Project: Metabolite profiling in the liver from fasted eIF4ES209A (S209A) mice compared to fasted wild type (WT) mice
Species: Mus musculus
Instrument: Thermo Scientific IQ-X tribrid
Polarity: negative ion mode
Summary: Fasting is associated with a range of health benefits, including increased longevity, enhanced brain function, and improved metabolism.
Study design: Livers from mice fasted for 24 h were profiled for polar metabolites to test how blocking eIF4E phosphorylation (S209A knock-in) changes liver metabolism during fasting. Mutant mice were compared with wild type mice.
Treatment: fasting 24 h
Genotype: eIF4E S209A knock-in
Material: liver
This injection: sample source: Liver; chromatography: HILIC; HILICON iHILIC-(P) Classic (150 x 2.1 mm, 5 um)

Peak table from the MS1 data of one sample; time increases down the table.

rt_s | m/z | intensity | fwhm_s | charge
861 | 82.030 | 4.7e4 | 251 | -
861 | 93.019 | 1.7e4 | 30 | -
861 | 165.040 | 1.4e4 | 248 | -
864 | 103.040 | 9.2e4 | 19 | -
864 | 115.040 | 3.3e4 | 251 | -
864 | 84.009 | 2.4e4 | 251 | -
864 | 99.045 | 1.5e4 | 249 | -
867 | 93.019 | 1.7e4 | 13 | -
867 | 129.019 | 1.6e4 | 249 | -
869 | 107.934 | 1.9e4 | 256 | -
872 | 96.009 | 4.9e4 | 66 | -
872 | 73.029 | 3.3e4 | 249 | -
872 | 135.945 | 1.7e4 | 249 | -
872 | 115.004 | 1.6e4 | 17 | -
880 | 135.030 | 1.9e4 | 243 | -
881 | 83.014 | 1.9e4 | 251 | -
881 | 93.019 | 1.7e4 | 8 | -
885 | 115.004 | 1.5e4 | 13 | -
888 | 179.056 | 4.1e4 | 249 | -
889 | 146.966 | 2.1e4 | 128 | -
889 | 93.019 | 1.8e4 | 16 | -
889 | 115.004 | 1.4e4 | 16 | -
891 | 135.050 | 1.4e4 | 251 | -
892 | 111.020 | 5.7e4 | 75 | -
892 | 91.030 | 3.5e4 | 50 | -
894 | 103.040 | 9.5e4 | 45 | -
897 | 91.030 | 3.5e4 | 25 | -
899 | 102.056 | 6.9e4 | 115 | -
900 | 114.020 | 1.7e4 | 249 | -
905 | 194.906 | 8.6e4 | 237 | -
905 | 94.993 | 6.8e4 | 80 | -
907 | 96.009 | 4.9e4 | 50 | -
907 | 248.973 | 2.7e4 | 132 | -
907 | 115.004 | 1.6e4 | 9 | -
908 | 195.906 | 1.4e4 | 234 | -
910 | 98.967 | 3.0e4 | 166 | -
910 | 99.009 | 1.6e4 | 243 | -
910 | 111.009 | 1.5e4 | 251 | -
911 | 134.895 | 5.4e4 | 221 | -
913 | 112.040 | 2.1e4 | 251 | -
914 | 96.970 | 1.8e5 | 248 | -
916 | 93.001 | 2.0e5 | 6 | -
916 | 103.040 | 9.0e4 | 56 | -
916 | 94.993 | 7.0e4 | 28 | -
918 | 111.020 | 5.5e4 | 8 | -
919 | 130.087 | 3.9e4 | 130 | -
922 | 111.020 | 5.9e4 | 9 | -
924 | 166.054 | 1.6e5 | 143 | -
924 | 157.123 | 1.9e4 | 251 | -
933 | 93.019 | 1.8e4 | 36 | -
935 | 74.025 | 8.9e4 | 117 | -
936 | 134.047 | 2.3e5 | 253 | -
938 | 111.020 | 6.1e4 | 28 | -
938 | 91.030 | 2.9e4 | 11 | -
938 | 96.960 | 2.4e4 | 246 | -
938 | 115.004 | 1.6e4 | 11 | -
939 | 101.024 | 2.0e5 | 6 | -
939 | 130.051 | 1.9e4 | 249 | -
947 | 93.034 | 2.7e4 | 251 | -
947 | 116.072 | 2.6e4 | 251 | -
950 | 127.051 | 2.3e4 | 253 | -
950 | 115.004 | 1.5e4 | 14 | -
952 | 98.025 | 1.0e5 | 251 | -
954 | 157.050 | 2.1e4 | 246 | -
955 | 126.056 | 1.4e4 | 251 | -
957 | 90.028 | 1.4e4 | 249 | -
958 | 121.041 | 1.6e5 | 9 | -
960 | 93.001 | 2.2e5 | 8 | -
960 | 100.986 | 1.0e5 | 122 | -
965 | 136.892 | 1.9e4 | 223 | -
972 | 143.915 | 1.1e5 | 238 | -
972 | 103.040 | 9.1e4 | 27 | -
972 | 114.934 | 2.9e4 | 224 | -
979 | 93.001 | 2.3e5 | 22 | -
983 | 93.019 | 1.9e4 | 13 | -
986 | 75.009 | 4.0e4 | 249 | -
986 | 115.004 | 1.5e4 | 14 | -
994 | 112.986 | 4.8e4 | 207 | -
994 | 116.035 | 2.9e4 | 179 | -
996 | 80.965 | 8.0e4 | 251 | -
997 | 115.004 | 1.4e4 | 14 | -
999 | 238.108 | 2.1e4 | 245 | 1
1004 | 93.019 | 1.9e4 | 20 | -
1004 | 144.916 | 1.6e4 | 230 | -
1005 | 91.030 | 2.5e4 | 6 | -
1005 | 118.927 | 1.7e4 | 226 | -
1005 | 115.004 | 1.5e4 | 13 | -
1007 | 128.035 | 1.7e5 | 249 | -
1007 | 94.993 | 6.9e4 | 20 | -
1007 | 117.929 | 6.2e4 | 185 | -
1007 | 111.020 | 5.9e4 | 28 | -
1012 | 117.019 | 4.0e4 | 249 | -
1013 | 102.056 | 6.9e4 | 136 | -
1013 | 113.024 | 5.2e4 | 19 | -
1013 | 78.959 | 3.6e4 | 74 | -
1013 | 91.030 | 2.2e4 | 33 | -
1016 | 94.030 | 2.1e4 | 251 | -
1018 | 103.040 | 8.7e4 | 31 | -
1018 | 283.264 | 2.2e4 | 249 | -
1019 | 115.004 | 1.5e4 | 6 | -
